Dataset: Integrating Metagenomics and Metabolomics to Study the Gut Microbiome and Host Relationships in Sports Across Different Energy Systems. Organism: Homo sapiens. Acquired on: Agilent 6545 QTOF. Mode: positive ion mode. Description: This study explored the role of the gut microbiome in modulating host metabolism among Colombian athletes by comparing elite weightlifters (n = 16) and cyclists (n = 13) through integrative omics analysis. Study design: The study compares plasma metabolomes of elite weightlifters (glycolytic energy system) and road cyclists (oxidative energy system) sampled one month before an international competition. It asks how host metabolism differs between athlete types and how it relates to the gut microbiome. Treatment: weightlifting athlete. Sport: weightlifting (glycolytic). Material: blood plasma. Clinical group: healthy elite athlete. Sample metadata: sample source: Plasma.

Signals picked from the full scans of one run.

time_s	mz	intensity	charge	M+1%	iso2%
904	363.312	2.6e3	-	-	-
904	407.336	2.6e3	-	-	-
904	445.333	2.3e3	-	-	-
904	151.148	2.0e3	-	-	-
904	573.449	1.9e3	-	-	-
905	57.070	9.0e3	-	-	-
905	123.117	7.7e3	-	-	-
905	83.086	7.4e3	-	-	-
905	81.070	6.8e3	-	-	-
905	137.133	6.7e3	-	-	-
905	221.227	6.5e3	-	-	-
905	85.102	5.8e3	-	-	-
905	487.340	5.5e3	-	-	-
905	690.535	5.4e3	-	-	-
905	406.330	5.2e3	-	-	-
905	475.339	4.9e3	-	-	-
905	461.325	3.7e3	-	-	-
905	441.298	3.7e3	-	-	-
905	579.499	3.7e3	-	-	-
905	552.482	3.5e3	1	43	-
905	517.388	3.4e3	1	47	-
905	277.216	3.1e3	-	-	-
905	477.357	2.8e3	-	-	-
905	575.392	2.6e3	-	-	-
905	578.418	2.6e3	-	-	-
905	477.394	2.3e3	-	-	-
905	562.417	2.2e3	-	-	-
905	828.684	2.1e3	-	-	-
905	524.373	2.0e3	-	-	-
905	468.384	1.9e3	-	-	-
905	601.479	1.8e3	-	-	-
905	405.372	1.8e3	-	-	-
905	775.636	1.6e3	-	-	-
905	417.337	1.6e3	-	-	-
905	441.320	1.4e3	-	-	-
906	533.383	8.6e3	1	39	-
906	354.337	7.6e3	1	22	-
906	279.232	7.0e3	-	-	-
906	71.086	6.9e3	-	-	-
906	507.366	6.3e3	-	-	-
